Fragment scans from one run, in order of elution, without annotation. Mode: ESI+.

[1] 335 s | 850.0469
**50-100%** 808.010
**20-50%** 675.979	809.003
**5-20%** 175.982	184.072	218.162	226.913	239.095	239.961	298.020	304.944	309.964	380.010	385.348	390.848	442.315	469.993	472.956	474.909	521.539	543.941	564.005	584.889	627.982	651.336	655.995	675.699	699.897	750.424	766.975	781.691	787.944	796.944	809.047	810.003	850.054

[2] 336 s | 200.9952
**50-100%** 158.961	194.966
**20-50%** 111.960	117.931	117.956	124.038	133.988	138.976	139.986	140.959	141.930	145.105	155.029	155.975	159.972	160.959	176.014	176.978	177.979	182.160	183.082	184.100	200.991
**5-20%** 167.031	176.955	177.954	181.031

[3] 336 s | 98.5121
**50-100%** 87.004
**20-50%** 77.998	90.004

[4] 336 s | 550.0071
**50-100%** 526.995	538.505
**20-50%** 115.960	116.962	485.706	527.493	537.990	539.001	539.505
**5-20%** 211.939	229.924	230.886	236.965	242.922	250.905	256.962	285.964	299.262	316.932	320.721	333.969	348.971	389.933	433.939	485.265	496.471	496.603	501.002	501.089	508.986	518.982	526.842	527.956	530.515	540.478	550.014

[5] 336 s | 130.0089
**50-100%** 130.009
**20-50%** 118.968
**5-20%** 86.024
**0-5%** 113.962

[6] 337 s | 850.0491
**50-100%** 808.005
**20-50%** 809.001	850.045
**5-20%** 175.006	213.978	224.952	240.810	247.011	322.034	381.069	391.032	395.225	400.794	433.025	492.524	517.047	523.482	552.029	567.116	572.726	606.059	628.026	655.984	659.158	659.197	662.987	675.975	686.230	708.206	755.003	793.784	801.312	807.940	808.106	809.993	847.471

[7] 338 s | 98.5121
**50-100%** 98.513
**20-50%** 87.005	89.507
**5-20%** 82.990	89.942
**0-5%** 90.505

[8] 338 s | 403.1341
**50-100%** 113.964	193.920	211.931	259.136	362.103	380.118
**20-50%** 131.972	241.128	300.163	339.089	357.099	381.121	398.123	403.133
**5-20%** 114.968	115.962	205.075	212.929	229.941	234.944	239.109	242.131	257.134	260.140	265.854	277.148	282.146	324.170	340.098	355.109	358.097	364.097	375.117	377.128	381.024	400.130

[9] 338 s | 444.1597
**50-100%** 113.963	380.118	403.140
**20-50%** 193.923	211.933	241.127	259.137	362.111	375.112	381.124	398.129	404.132
**5-20%** 114.964	131.972	185.026	191.923	229.944	234.942	235.079	278.160	282.153	300.154	321.079	322.087	323.112	357.094	360.112	363.116	364.103	378.127	382.115	399.124	400.123	405.137	442.214	444.158

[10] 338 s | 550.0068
**50-100%** 526.999
**20-50%** 85.097	115.958	299.262	485.025	507.192
**5-20%** 117.955	133.972	172.863	175.989	228.901	240.139	254.155	318.918	319.931	321.927	337.180	340.845	417.156	424.200	492.216	503.255	516.224	526.483	527.261	527.980	528.497	528.882	528.930	530.766	545.954
**0-5%** 324.932	538.489

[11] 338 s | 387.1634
**50-100%** 341.130
**20-50%** 136.920	305.108	323.123	342.144	359.152	364.151	382.159
**5-20%** 115.078	154.934	172.941	190.950	192.879	220.984	237.113	243.158	243.181	253.126	255.233	263.121	269.248	283.150	300.197	305.074	323.029	325.124	342.198	343.115	350.257	353.264	359.947	363.869
**0-5%** 342.262

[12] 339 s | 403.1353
**50-100%** 113.965	211.931	380.119	398.131
**20-50%** 193.919	229.940	241.123	259.134	300.161	357.101	362.108	375.112	381.122	403.132
**5-20%** 97.972	115.966	163.017	165.040	207.082	209.936	212.072	212.932	234.956	235.078	237.089	260.137	282.152	301.167	321.079	339.092	363.111	363.810	382.113	399.135	400.132
**0-5%** 364.116

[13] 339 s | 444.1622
**50-100%** 113.965	241.123	259.132	380.122	398.133
**20-50%** 193.920	211.929	242.126	260.138	277.147	300.165	362.112	399.134	400.134	403.131	404.139
**5-20%** 114.965	131.979	194.966	195.929	207.079	229.942	235.949	236.084	257.122	282.141	321.085	323.082	340.096	364.113	378.120	381.124	382.115	401.139	405.136	444.157

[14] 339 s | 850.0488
**50-100%** 808.001
**20-50%** 675.979	850.051
**5-20%** 543.974	563.962	583.959	635.992	695.991	809.003	809.996
**0-5%** 85.100	235.986	246.869	247.927	257.940	290.853	291.932	316.369	319.935	359.938	394.176	451.946	471.960	543.933	581.950	583.049	586.411	627.984	655.965	714.490	771.379	790.001	790.986	807.685	807.833	827.367

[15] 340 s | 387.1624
**50-100%** 341.134
**20-50%** 305.117	342.128
**5-20%** 134.067	136.917	137.922	142.030	176.108	196.877	222.194	230.899	253.892	262.187	272.145	272.911	306.122	309.216	323.074	328.287	345.000	346.099	349.137	351.237	359.141	364.155	385.289

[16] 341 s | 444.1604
**50-100%** 113.963	193.919	259.135	362.107	380.121	398.127	403.132
**20-50%** 211.930	241.126	277.143	404.134
**5-20%** 97.966	114.964	115.078	115.966	116.969	136.927	155.038	155.992	179.051	229.944	239.125	257.135	282.139	300.161	357.097	362.331	375.117	377.111	381.116	399.129	400.127	401.139	403.175	405.135	444.164

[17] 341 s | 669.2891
**50-100%** 193.921	211.931	380.120	403.136
**20-50%** 113.963	241.127	362.111
**5-20%** 136.915	229.083	229.938	234.956	239.131	259.134	259.212	260.133	275.971	282.146	309.896	323.075	357.100	378.125	381.120	382.118	398.127	399.130	401.137	402.153	444.157	446.172	548.296	548.316	549.301	550.282	566.318	589.294	622.027

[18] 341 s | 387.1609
**50-100%** 341.130
**20-50%** 305.103	323.121	364.148
**5-20%** 83.088	113.061	138.928	160.082	184.076	190.952	243.116	262.846	267.099	272.829	283.284	287.143	304.113	306.039	333.282	342.133	346.129	359.133	365.159	368.301	371.259	382.155	385.354	387.160
**0-5%** 173.854	346.879	366.149

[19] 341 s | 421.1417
**50-100%** 130.007	209.963	227.974
**20-50%** 115.958	148.017	148.971	154.963	199.861	210.923	229.937	250.998	251.131	343.306	380.110	382.124	396.159	398.137	399.120	419.365
**5-20%** 149.058	209.997	245.180	283.129	316.193	329.192	336.903	342.134	360.806	374.121	381.110	386.205	396.137	402.231	403.110	404.106	421.148

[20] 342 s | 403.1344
**50-100%** 113.965	211.932	229.940	380.119	398.129
**20-50%** 131.975	193.921	241.124	259.133	300.165	339.085	357.099	362.110	375.113	381.122	403.131
**5-20%** 113.133	209.933	231.940	234.946	239.109	260.135	265.854	277.145	282.159	301.167	321.093	340.094	341.089	363.116	378.125	380.393	382.123	386.304	399.129	401.056

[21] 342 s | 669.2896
**50-100%** 193.921	211.931	362.107	380.117	403.135
**20-50%** 113.963	229.942	241.119	259.134	398.126
**5-20%** 99.117	128.978	168.031	195.917	212.929	234.947	281.131	282.166	300.161	302.178	309.906	321.084	339.045	339.093	364.165	375.114	399.127	404.137	421.146	477.076	549.316	622.047	623.064	627.283	645.296	667.307

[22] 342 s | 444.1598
**50-100%** 380.117	403.135
**20-50%** 113.962	193.922	211.932	241.128	259.134	300.161	362.109	398.134	405.132
**5-20%** 131.976	170.969	179.059	197.068	209.930	229.944	237.094	257.137	277.145	278.151	301.169	339.090	341.093	357.098	363.104	375.115	381.117	382.117	382.149	399.131	400.128	401.139	404.138	422.141	423.140

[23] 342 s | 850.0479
**50-100%** 808.003	850.051
**20-50%** 809.016
**5-20%** 175.997	184.073	212.907	217.967	221.074	226.918	248.923	278.902	315.126	320.967	321.041	368.968	491.303	492.076	502.956	523.955	576.590	612.625	634.060	645.547	655.955	658.002	675.989	769.777	788.015	789.149	789.980	794.326	807.917	810.021	815.164	829.651	829.695

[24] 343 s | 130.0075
**50-100%** 130.007
**20-50%** 96.964	102.013	128.065
**5-20%** 106.987	118.965
**0-5%** 99.077

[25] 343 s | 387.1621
**50-100%** 323.122	341.128
**20-50%** 136.924	343.138	359.157	364.142
**5-20%** 118.039	123.050	134.071	137.094	154.932	164.925	172.941	194.947	255.237	258.218	342.131	346.137	353.262	365.138	385.232
**0-5%** 136.856	192.879	246.154	305.107

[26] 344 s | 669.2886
**50-100%** 113.963	211.930	241.126	362.105	380.115	403.134
**20-50%** 193.918	229.934	234.948	259.132	300.161	363.114	381.123	398.133	403.188	404.135	444.153	622.036
**5-20%** 209.932	224.974	242.125	291.887	308.904	310.903	321.090	323.087	399.215	402.805	403.092	407.065	442.171	478.075	548.309	549.308	565.316	637.631

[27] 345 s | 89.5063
**50-100%** 87.005

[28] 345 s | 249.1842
**50-100%** 161.092	249.182
**20-50%** 145.103	150.062	155.105	176.125
**5-20%** 111.117	118.076	134.106	151.075	162.909	198.018	209.940	213.157	232.211
**0-5%** 133.969

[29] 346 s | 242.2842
**50-100%** 242.286
**20-50%** 83.085	116.978	197.994	200.007	209.059	223.216
**5-20%** 111.117	189.962

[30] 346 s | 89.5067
**50-100%** 77.999	87.005
**20-50%** 77.915

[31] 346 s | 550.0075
**50-100%** 526.994
**20-50%** 115.956	527.492	527.990	538.496
**5-20%** 156.985	162.947	172.862	175.991	186.942	194.047	195.149	202.953	218.882	229.919	239.197	265.149	281.877	284.170	299.853	306.245	371.455	371.999	380.056	399.854	408.499	434.216	444.839	485.134	498.269	505.041	508.102	508.231	518.987	526.048	539.008

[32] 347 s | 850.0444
**50-100%** 808.007	850.043
**20-50%** 583.963
**5-20%** 207.133	227.920	229.900	235.168	248.915	299.923	326.153	328.804	359.091	390.860	395.010	407.838	500.984	541.995	543.973	552.207	564.013	584.390	589.928	636.963	640.802	649.076	656.325	675.983	693.971	697.003	700.719	773.605	777.589	808.933	809.002	810.014	827.097

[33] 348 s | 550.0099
**50-100%** 526.998	527.992	538.503
**20-50%** 115.961	139.043	184.072	229.123	230.921	236.958	242.079	257.213	275.156	277.174	293.252	320.923	332.130	336.147	342.920	368.115	437.042	511.970	515.288	518.978	528.487	541.955	543.249	547.293	550.005
**5-20%** 235.054	266.971	356.849	371.079	444.816	456.955	474.936	538.626

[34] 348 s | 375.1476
**50-100%** 257.207	291.102	309.117	353.108
**20-50%** 80.948	191.013	191.972	227.202	228.050	242.944	254.254	255.098	258.208	273.054	273.110	299.134	306.220	311.280	317.145	329.038	329.142	337.818	343.670	352.075	356.389	373.235	375.152
**5-20%** 192.981	275.116	290.113	298.858	328.662	351.176	354.108	357.240	373.282

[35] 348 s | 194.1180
**50-100%** 194.115
**20-50%** 139.078	152.079	173.097
**5-20%** 148.093	152.939	169.973

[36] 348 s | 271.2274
**50-100%** 271.224
**20-50%** 191.079	235.203	253.050
**5-20%** 95.084	97.101	109.103	113.964	121.099	127.106	151.119	171.927	190.975	207.216	224.089	237.224	245.966	248.959	259.867
**0-5%** 233.120

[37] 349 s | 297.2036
**50-100%** 297.206
**20-50%** 241.132	257.152
**5-20%** 85.100	123.078	123.107	141.127	155.083	172.001	186.090	197.165	220.213	221.136	225.122	225.181	230.049	234.909	239.233	241.155	243.211	251.959	253.022	255.158	258.156	261.220	263.195	264.192	272.857	273.087	275.162	278.024	279.230	280.245	291.009	295.249
**0-5%** 139.073

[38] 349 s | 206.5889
**50-100%** 188.001	194.084
**20-50%** 95.086	125.988	146.961	151.110	186.075	188.033	188.131	195.078
**5-20%** 114.969	123.113	148.981	183.178	188.087	191.105
**0-5%** 139.974

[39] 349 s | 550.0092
**50-100%** 115.958	526.998
**20-50%** 517.979	527.487	538.487
**5-20%** 97.105	103.929	133.968	180.178	236.960	239.124	265.893	291.113	306.850	332.871	362.880	384.972	416.284	434.944	470.904	473.943	484.800	506.299	507.875	508.357	511.913	528.500	529.998	532.752	534.407	537.476	538.519	539.488	543.990	547.288	550.005

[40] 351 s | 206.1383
**50-100%** 206.140
**20-50%** 95.047	102.052	164.980	176.000	185.187	195.081
**5-20%** 184.967

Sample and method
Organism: Homo sapiens
Acquired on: maXis
Run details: method: C18 reverse phase, ESI positive, maXis; dentition stage: Mixed; material: saliva; clinical group: severe dental caries; extract: methanol-water (4:1)
Data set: Children Saliva
Accession: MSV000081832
